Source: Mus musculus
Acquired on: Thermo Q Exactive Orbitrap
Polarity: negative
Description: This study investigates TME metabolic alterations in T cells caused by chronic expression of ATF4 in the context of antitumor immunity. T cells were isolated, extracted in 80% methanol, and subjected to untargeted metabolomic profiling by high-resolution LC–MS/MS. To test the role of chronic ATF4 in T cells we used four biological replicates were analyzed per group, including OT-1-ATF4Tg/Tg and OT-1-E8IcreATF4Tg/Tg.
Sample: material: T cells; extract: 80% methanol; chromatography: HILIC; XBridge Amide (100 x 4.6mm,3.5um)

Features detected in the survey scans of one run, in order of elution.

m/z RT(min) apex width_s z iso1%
75.0089 4.04 7.3e5 85 - -
121.0295 4.12 2.5e7 46 1 8
89.0247 4.12 2.2e7 15 - -
122.0248 4.12 8.8e5 39 - -
131.0713 4.18 3.5e6 42 - -
89.0247 4.23 2.1e7 5 - -
75.0089 4.23 7.9e5 36 - -
129.0194 4.26 1.0e6 17 - -
89.0247 4.32 2.1e7 5 - -
146.9660 4.32 1.5e6 27 - -
197.8079 4.32 8.3e5 15 - -
88.0407 4.32 7.3e5 24 - -
195.8109 4.32 6.8e5 15 - -
74.0248 4.35 6.8e5 17 - -
89.0247 4.40 2.0e7 5 - -
131.0908 4.43 1.4e6 12 - -
128.0354 4.46 2.3e6 57 - -
122.0248 4.46 9.0e5 20 - -
89.0247 4.49 2.0e7 9 - -
74.0248 4.52 6.5e5 7 1 2
60.0171 4.60 1.7e6 9 1 1
89.0247 4.66 1.9e7 10 - -
129.0194 4.66 1.5e6 16 1 4
74.0249 4.72 6.9e5 29 - -
60.0171 4.75 1.8e6 10 - -
122.0248 4.75 8.2e5 14 - -
65.0145 4.83 1.2e6 19 - -
60.0171 4.95 1.7e6 17 - -
89.0247 4.98 1.6e7 7 - -
102.0196 5.01 8.1e5 80 - -
122.0248 5.03 8.2e5 19 - -
111.0200 5.06 7.8e5 215 - -
60.0171 5.18 1.8e6 9 1 1
87.0090 5.18 1.4e6 10 - -
102.0196 5.18 9.1e5 27 - -
74.0249 5.18 7.8e5 15 - -
89.0247 5.21 1.7e7 9 - -
65.0145 5.21 1.1e6 43 1 3
122.0248 5.29 7.7e5 12 - -
85.0298 5.35 8.3e5 40 1 5
60.0171 5.41 1.7e6 33 1 1
87.0090 5.43 2.7e6 19 - -
88.0407 5.43 7.2e5 57 - -
89.0247 5.49 1.7e7 14 - -
156.9909 5.55 4.5e6 142 - -
65.0145 5.64 1.1e6 16 - -
60.0171 5.78 1.9e6 23 - -
89.0247 5.81 1.8e7 19 1 0
148.0616 5.81 9.3e5 296 - -
102.0196 5.81 8.9e5 23 - -
116.0717 5.93 7.9e6 124 - -
131.0713 5.93 2.0e6 28 - -
117.0557 5.93 9.4e5 26 1 3
117.0193 5.93 6.5e5 19 - -
89.0247 5.95 2.0e7 12 - -
122.0248 5.95 8.6e5 23 - -
74.0249 5.95 7.2e5 17 - -
141.0170 6.04 4.2e6 119 1 4
137.0356 6.04 2.0e6 14 1 6
65.0145 6.04 8.5e5 16 - -
178.0510 6.04 6.0e5 17 1 10
128.0354 6.07 2.6e6 48 - -
134.8947 6.13 6.4e5 28 - -
197.8079 6.16 1.1e6 9 - -
195.8109 6.16 9.1e5 9 - -
199.8050 6.16 5.4e5 9 - -
89.0246 6.18 1.9e7 7 - -
60.0171 6.24 1.6e6 16 - -
72.9432 6.33 5.9e5 9 - -
89.0247 6.36 2.1e7 33 - -
60.0171 6.36 1.2e6 17 - -
162.8392 6.39 1.5e6 7 - -
160.8421 6.39 1.5e6 7 - -
197.8080 6.39 1.4e6 7 - -
195.8109 6.39 9.9e5 7 - -
199.8050 6.39 5.9e5 7 - -
89.0247 6.42 2.0e7 7 - -
128.0354 6.53 2.0e7 12 - -
117.0194 6.53 1.5e6 15 - -
94.9906 6.53 1.4e6 14 - -
125.0012 6.53 7.2e5 12 - -
70.9461 6.56 2.9e6 7 - -
72.9432 6.67 2.8e6 24 - -
116.0354 6.67 1.3e6 36 - -
140.9759 6.73 2.9e6 21 - -
142.9729 6.73 2.7e6 21 - -
195.9761 6.73 2.3e6 21 - -
87.9729 6.73 2.0e6 22 - -
193.9791 6.73 1.8e6 21 - -
89.9698 6.73 1.3e6 22 - -
197.9732 6.73 1.1e6 19 - -
144.9700 6.73 8.5e5 21 - -
131.0349 6.73 7.5e5 19 1 7
125.9464 6.73 5.4e5 21 - -
329.4829 6.73 5.3e5 19 - -
123.9493 6.73 5.2e5 21 - -
70.9461 6.76 3.9e6 14 - -
164.0121 6.76 1.6e6 17 1 5
149.0277 6.76 8.0e5 112 1 7
165.0557 6.76 7.1e5 60 1 10
